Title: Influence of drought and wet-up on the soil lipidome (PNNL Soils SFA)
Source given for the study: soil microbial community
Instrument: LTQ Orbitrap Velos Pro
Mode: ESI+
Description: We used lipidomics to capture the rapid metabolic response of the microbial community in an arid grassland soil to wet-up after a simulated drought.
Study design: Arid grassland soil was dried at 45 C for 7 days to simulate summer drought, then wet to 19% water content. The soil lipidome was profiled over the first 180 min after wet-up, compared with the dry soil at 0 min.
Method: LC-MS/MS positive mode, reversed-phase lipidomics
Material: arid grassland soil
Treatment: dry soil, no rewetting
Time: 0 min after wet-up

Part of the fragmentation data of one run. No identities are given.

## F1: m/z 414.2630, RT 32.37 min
109.0747 3
201.1363 2
204.1745 2
216.0728 10
217.1365 2
255.1979 3
259.1625 2
273.2450 2
283.1838 2
354.2809 2
395.3676 25
396.2877 69
397.2559 34
414.2593 100

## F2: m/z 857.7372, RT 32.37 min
151.0750 13
165.0907 100
175.0751 27
177.0907 14
179.1063 43
189.0907 9
191.1062 6
203.1061 4
205.1219 7
217.1216 4
219.1375 8
441.3720 47
443.3873 15
591.4399 10

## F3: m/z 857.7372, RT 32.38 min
189.0160 2
415.2889 4
417.3744 3
429.3839 3
441.3715 100
443.3535 21
577.4929 3
579.5349 3
590.5829 4
591.4730 79
593.4879 11
633.5823 2
839.3921 3
840.0494 10

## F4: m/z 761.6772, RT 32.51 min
495.3406 4
665.7610 2
666.8580 8
667.6730 28
684.7430 10
685.6644 41
692.4030 2
701.7224 2
702.6919 24
703.6246 100
704.3000 4
742.7491 2
743.5953 13

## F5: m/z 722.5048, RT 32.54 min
291.1254 2
335.1976 3
579.3290 2
582.4551 3
620.4159 4
653.3681 2
654.3808 7
661.5919 2
663.7207 4
664.7437 4
666.4302 3
703.8073 7
704.6885 14
705.5518 100

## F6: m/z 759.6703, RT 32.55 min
94.9936 3
102.1278 5
115.9335 3
156.1687 3
184.0742 6
195.1477 4
212.8268 3
260.1573 4
324.7343 3
369.0720 3
384.3249 100
401.3511 71
651.3995 3
665.5966 28

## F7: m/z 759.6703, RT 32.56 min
665.6282 28
683.6511 41
701.6262 100
702.6040 2

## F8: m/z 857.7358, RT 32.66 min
151.0749 15
165.0905 100
175.0749 28
177.0904 16
179.1062 44
189.0906 10
191.1063 7
205.1214 8
219.1376 8
325.1424 7
441.3715 50
443.3864 13
590.4265 5
591.4366 16

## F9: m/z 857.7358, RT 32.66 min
179.1093 3
415.4570 4
429.3677 4
441.3557 100
443.3870 20
577.5582 4
579.5206 3
590.7379 12
591.5037 78
593.4789 10
633.5479 3
821.6769 3
839.7372 25
840.6402 5

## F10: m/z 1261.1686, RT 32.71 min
815.8768 5
848.6335 5
864.8217 6
924.8777 7
994.7983 6
1192.7056 5
1200.9906 5
1203.0697 6
1217.0670 6
1225.3209 6
1226.2087 5
1229.1960 6
1243.1136 100
1244.0787 34

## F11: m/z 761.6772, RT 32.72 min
495.4421 2
666.7257 6
667.6929 31
684.7198 11
685.7162 43
692.4655 3
702.7963 28
703.7017 100
704.3336 3
705.3187 2
742.7000 2
743.6146 13
744.6330 2

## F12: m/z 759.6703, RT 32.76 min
665.6443 31
683.6209 42
701.6046 100
702.2420 3

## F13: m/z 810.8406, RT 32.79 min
809.8467 1
810.3362 1
810.4041 1
810.4771 1
810.5389 1
810.8415 100
811.1359 1
811.2038 1
811.2747 1

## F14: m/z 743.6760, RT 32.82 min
667.6493 72
674.3845 13
675.3660 5
685.6154 100
686.2935 4
724.9592 3
725.7166 11
726.6057 3

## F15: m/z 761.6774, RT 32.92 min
495.4371 2
666.8403 6
667.6790 26
684.7399 11
685.6718 41
701.5698 2
702.6606 24
703.6688 100
704.4478 2
742.8710 2
743.6233 10
744.4820 2

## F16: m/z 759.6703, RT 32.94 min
665.6003 30
683.6143 41
701.6178 100
702.3633 4
759.6806 4

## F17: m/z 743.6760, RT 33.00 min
667.6160 79
674.2741 16
675.3423 4
685.6180 100
686.4102 3
687.3045 2
725.6109 10
726.4628 4

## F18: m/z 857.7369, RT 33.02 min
151.0750 17
165.0907 100
175.0750 29
177.0908 15
179.1063 43
189.0909 10
191.1066 6
205.1218 8
217.1216 5
219.1375 7
325.1426 5
441.3719 54
443.3872 16
591.4397 13

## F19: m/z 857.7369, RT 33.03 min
179.0450 3
415.4140 3
417.3870 2
429.4276 3
441.3876 100
443.4272 19
577.4921 3
579.5380 3
590.7853 8
591.5168 83
593.5276 11
633.6748 2
839.6818 12
840.6348 3

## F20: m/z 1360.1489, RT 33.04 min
441.3996 9
589.5272 4
591.5178 7
855.7632 51
856.8383 7
857.7973 100
873.7786 58
931.8854 5
1284.2316 4
1302.1365 54
1315.4653 3
1341.3519 7
1342.1621 21
1342.9719 10

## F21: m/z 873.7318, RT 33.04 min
151.0751 22
165.0905 100
175.0748 35
177.0901 17
179.1064 23
325.1427 18
339.1578 11
439.3519 13
441.3706 32
591.4370 36
607.4348 28
701.2598 28
719.2702 33
855.7182 17

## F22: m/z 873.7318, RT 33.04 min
415.3611 8
439.3328 16
441.3738 26
443.4496 8
455.3449 7
457.3019 11
562.6768 8
589.4506 15
590.8109 12
591.4944 51
607.4575 54
805.4122 18
855.6601 73
857.0026 100

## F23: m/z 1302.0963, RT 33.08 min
163.1301 4
165.0905 28
478.0793 3
560.4235 8
589.4282 3
657.3871 4
855.7068 4
856.7245 6
857.7269 9
872.7081 5
873.7375 7
1017.7822 4
1284.0846 10
1302.0861 100

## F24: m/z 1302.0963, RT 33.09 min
855.6224 22
856.8032 7
857.8566 14
859.5128 9
867.6807 8
873.7579 22
987.9068 10
988.8523 9
989.9803 7
1005.8424 7
1266.1132 24
1283.4871 15
1284.1437 100
1285.1659 8

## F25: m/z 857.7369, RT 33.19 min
151.0750 14
165.0905 100
175.0749 27
177.0906 14
179.1062 42
189.0906 9
191.1062 6
203.1058 5
205.1219 7
217.1216 4
219.1374 7
441.3716 52
443.3869 16
591.4391 12

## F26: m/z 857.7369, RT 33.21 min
179.0009 3
189.0251 2
415.4022 4
417.4028 2
429.3415 4
441.3531 100
443.3790 19
577.5328 3
579.3434 3
591.4052 84
593.4562 10
633.5378 2
839.7265 10
840.5660 2

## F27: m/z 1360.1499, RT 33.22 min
441.4095 4
589.5925 3
591.5798 4
855.6744 60
857.6984 100
873.8085 40
931.1577 3
1284.1932 3
1299.8824 5
1301.0436 6
1302.1355 43
1341.3256 3
1342.1837 20
1343.0979 4

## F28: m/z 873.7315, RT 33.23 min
439.4076 7
441.4056 14
443.2599 5
457.3455 6
578.6422 5
589.5329 9
591.4851 24
593.5858 5
607.4649 22
787.3812 6
805.4433 15
837.6133 8
855.6870 100
856.7996 27

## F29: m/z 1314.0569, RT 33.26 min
165.0906 4
483.3459 5
601.3866 55
603.3981 3
867.6833 15
870.7039 3
885.6984 5
922.7050 3
1016.7416 6
1029.7509 18
1268.0486 3
1278.0389 7
1296.0471 87
1314.0521 100

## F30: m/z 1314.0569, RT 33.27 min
601.4137 7
747.7433 4
867.7278 19
870.9299 3
871.7935 2
885.8346 7
1029.8328 9
1278.1389 13
1296.1334 100
1297.2543 3

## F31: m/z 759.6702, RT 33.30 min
148.0270 4
184.0728 6
337.1606 4
384.3250 100
401.3513 78
411.2108 4
436.7166 4
479.0740 4
488.1924 4
626.8171 4
629.2878 4
665.5933 25
705.1141 4
746.5947 4

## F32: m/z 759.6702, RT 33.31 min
665.6960 26
683.6765 42
701.6742 100
702.4414 3

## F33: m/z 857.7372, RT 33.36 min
151.0750 14
165.0906 100
175.0750 28
177.0906 15
179.1063 44
189.0906 9
191.1060 6
203.1062 5
205.1216 8
217.1216 5
219.1374 8
441.3718 50
443.3876 14
591.4398 12

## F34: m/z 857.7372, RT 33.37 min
179.1671 3
189.0798 3
415.3519 4
417.3806 3
429.4072 4
441.3798 100
443.3974 21
577.5061 3
590.6529 6
591.4941 76
593.4622 12
821.6437 2
839.7123 19
840.6599 4

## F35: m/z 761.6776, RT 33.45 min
666.6656 7
667.6326 30
684.7617 10
685.6624 43
701.6429 2
702.8385 33
703.6700 100
742.8339 2
743.5463 10
744.5125 2
761.6718 39

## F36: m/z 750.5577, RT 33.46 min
649.6748 10
663.6074 30
681.4807 12
682.3771 11
690.5589 7
692.6429 13
707.8710 7
714.5485 9
720.0764 7
722.3892 9
731.8670 35
732.6417 100
733.5163 23
741.4039 8

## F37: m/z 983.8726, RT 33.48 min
665.6552 68
683.6602 28
915.5309 4
925.7449 2
947.8641 35
965.8464 100
966.8115 5

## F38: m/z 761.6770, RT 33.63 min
666.7597 6
667.6996 29
684.8387 11
685.7230 42
692.4028 3
701.7985 2
702.8326 27
703.7086 100
704.4431 4
743.0295 2
743.6486 9

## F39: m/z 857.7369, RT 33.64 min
151.0751 14
165.0907 100
175.0750 26
177.0907 14
179.1063 41
189.0907 9
191.1061 6
205.1219 6
219.1375 7
325.1425 6
415.3563 4
441.3719 52
443.3871 18
591.4403 13

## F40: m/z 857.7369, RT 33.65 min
415.3366 4
417.3999 3
429.3833 5
441.3948 100
443.4268 19
577.5662 4
579.5120 7
590.6240 6
591.5060 80
593.5202 13
633.5235 3
821.7221 3
839.3018 5
839.9274 16

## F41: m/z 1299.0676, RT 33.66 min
165.0906 92
325.1424 25
485.3615 48
589.4224 39
815.7269 35
853.7023 97
855.7175 35
856.7207 42
857.7283 35
870.7081 29
871.7132 100
1015.7634 27
1282.0651 68
1299.0847 29

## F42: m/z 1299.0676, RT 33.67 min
589.4444 12
815.7829 15
853.7681 40
855.8062 16
856.8206 15
857.7957 13
870.7722 7
871.7811 32
997.9625 7
1001.8651 12
1015.8556 17
1264.1409 16
1281.4968 10
1282.1694 100

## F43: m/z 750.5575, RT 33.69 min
649.6438 8
663.5261 34
681.4311 8
682.4658 10
690.2621 10
691.2204 9
692.6482 10
706.5365 11
714.5085 9
718.5205 8
731.8514 31
732.6633 100
733.5584 29
741.4178 10

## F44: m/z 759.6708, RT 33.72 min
665.6234 28
683.6291 41
701.6447 100
702.4716 3

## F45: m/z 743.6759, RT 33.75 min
95.0851 10
221.0466 20
237.0433 13
314.1115 9
383.1833 16
384.3253 47
386.3408 54
401.3515 20
403.3664 24
577.2387 12
605.2335 100
667.6146 10
674.3041 67
726.3275 9

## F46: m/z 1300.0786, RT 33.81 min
165.0906 29
325.1427 6
485.3614 20
587.4081 8
589.4221 10
605.4177 6
629.4540 8
815.7249 10
853.7037 35
870.7094 8
871.7137 29
1015.7703 6
1282.0651 11
1300.0746 100

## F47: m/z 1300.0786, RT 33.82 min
325.1506 8
589.4275 17
629.3829 8
815.8091 25
853.7261 63
855.7761 7
870.8036 10
871.7758 26
997.8333 10
1001.7831 10
1015.8464 18
1033.9108 6
1264.2102 20
1282.0980 100

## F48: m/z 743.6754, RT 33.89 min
221.0469 23
313.0993 8
314.1102 11
383.1819 10
384.3251 50
386.3405 65
401.3530 18
403.3672 17
577.2369 9
605.2336 100
606.2409 9
667.6069 8
674.3026 78
675.3068 9

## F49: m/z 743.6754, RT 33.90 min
667.6539 78
674.4031 16
675.3667 7
684.9786 10
685.6991 100
725.5004 13
726.4694 4

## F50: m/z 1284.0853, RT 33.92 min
165.0905 18
323.1269 2
325.1426 7
453.3715 6
469.3661 12
589.4233 15
815.7263 5
837.7109 2
854.7114 6
855.7202 48
867.7217 3
999.7767 8
1266.0695 7
1284.0824 100

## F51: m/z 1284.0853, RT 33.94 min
325.1163 6
453.4103 5
589.4883 13
747.7177 5
815.8250 18
855.0641 12
855.7940 100
856.5289 4
867.8748 13
985.8687 5
987.8846 4
999.8630 20
1017.9427 4
1266.1682 51

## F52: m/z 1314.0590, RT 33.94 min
165.0907 14
457.3299 6
483.3460 5
549.3930 3
601.3868 18
867.6848 8
922.7028 3
1011.7407 3
1016.7428 5
1029.7515 23
1268.0500 3
1278.0382 9
1296.0476 100
1314.0515 81

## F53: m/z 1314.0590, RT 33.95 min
747.7311 6
857.8566 3
867.9178 4
885.8204 3
1029.9045 8
1278.1930 14
1296.1788 100
1297.1318 4

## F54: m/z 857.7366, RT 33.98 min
151.0748 15
165.0905 100
175.0749 27
177.0905 15
179.1062 42
189.0906 10
205.1219 8
219.1373 7
325.1424 10
441.3715 58
443.3867 18
590.4279 11
591.4352 22
857.7245 40

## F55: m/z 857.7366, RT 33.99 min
179.0202 3
245.1060 3
415.3969 4
429.3777 4
441.3861 100
443.3945 18
577.4715 3
578.4910 3
579.5345 3
590.5709 14
591.4726 84
593.4125 11
839.7516 13
840.6152 4
